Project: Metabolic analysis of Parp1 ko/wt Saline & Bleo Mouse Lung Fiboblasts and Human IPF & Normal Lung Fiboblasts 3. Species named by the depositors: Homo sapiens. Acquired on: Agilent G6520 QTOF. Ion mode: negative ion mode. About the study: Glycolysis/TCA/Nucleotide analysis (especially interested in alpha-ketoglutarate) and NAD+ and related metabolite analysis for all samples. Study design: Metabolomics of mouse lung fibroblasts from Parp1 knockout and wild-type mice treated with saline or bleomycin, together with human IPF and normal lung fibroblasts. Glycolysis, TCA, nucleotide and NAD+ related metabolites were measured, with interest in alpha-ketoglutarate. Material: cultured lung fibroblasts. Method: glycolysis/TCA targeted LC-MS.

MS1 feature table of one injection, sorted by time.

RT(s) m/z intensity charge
134 409.296 4.6e2 -
134 982.410 4.6e2 -
135 563.546 6.9e2 -
135 367.226 4.7e2 -
136 123.011 9.6e2 -
136 186.972 6.8e2 -
136 374.302 6.7e2 -
136 316.077 6.7e2 -
136 142.020 5.3e2 -
137 727.598 8.8e2 -
137 130.086 6.7e2 -
137 684.599 4.9e2 -
138 978.979 9.0e2 -
138 386.819 6.4e2 -
138 150.009 5.7e2 -
138 174.992 5.3e2 -
138 858.963 4.9e2 -
138 909.055 4.8e2 -
139 623.571 9.5e2 -
139 267.106 5.8e2 -
139 258.920 4.8e2 -
139 651.606 4.8e2 -
140 305.015 7.6e2 -
140 362.289 6.2e2 -
140 192.958 5.0e2 -
140 219.174 4.6e2 -
141 371.064 1.0e3 -
141 372.064 5.7e2 -
141 1062.026 5.1e2 -
142 354.854 5.1e2 -
143 187.096 4.8e2 -
144 935.963 9.5e2 -
144 942.003 7.3e2 -
144 92.023 7.3e2 -
144 1010.021 6.6e2 -
144 984.989 5.9e2 -
144 116.072 5.4e2 -
144 1092.140 5.2e2 -
144 265.002 4.9e2 -
144 989.021 4.6e2 -
146 347.005 8.0e2 -
146 374.295 6.5e2 -
146 882.996 5.3e2 -
146 438.308 4.5e2 -
147 1007.998 1.0e3 -
147 426.784 8.2e2 -
147 136.971 5.5e2 -
147 319.020 5.4e2 -
147 274.051 4.6e2 -
148 422.792 8.6e2 -
148 257.129 8.4e2 -
148 1034.991 7.2e2 -
148 659.532 6.8e2 -
148 709.941 6.0e2 -
149 424.790 1.1e3 -
149 263.049 7.0e2 -
149 1005.003 6.7e2 -
149 449.097 6.1e2 -
149 262.059 5.5e2 -
150 392.825 8.0e2 -
150 116.929 7.7e2 -
150 201.039 6.8e2 -
150 438.294 5.5e2 -
150 306.997 5.1e2 -
150 1015.992 4.9e2 -
151 593.976 1.0e3 -
151 603.958 1.0e3 -
151 481.962 1.0e3 -
151 439.297 8.3e2 -
152 366.276 8.9e2 -
152 340.243 6.3e2 -
152 866.998 5.8e2 -
152 94.924 5.3e2 -
152 692.972 4.9e2 -
153 390.266 7.0e2 -
153 167.142 6.9e2 -
153 314.076 6.7e2 -
153 181.004 5.8e2 -
153 503.962 5.3e2 -
153 1005.013 5.2e2 -
153 952.018 5.0e2 -
153 885.980 4.8e2 -
154 417.320 9.7e2 -
154 315.076 6.3e2 -
154 227.105 4.7e2 -
155 1046.003 1.0e3 -
155 113.021 7.9e2 -
155 236.176 7.0e2 -
155 994.027 6.8e2 -
155 201.035 6.0e2 -
155 386.819 5.6e2 -
155 707.995 4.6e2 -
156 999.016 1.1e3 -
156 279.227 5.6e2 -
157 130.088 8.7e2 -
157 194.905 7.0e2 -
157 347.013 6.4e2 -
158 435.080 6.9e2 -
158 265.009 5.5e2 -
160 766.540 8.5e2 -
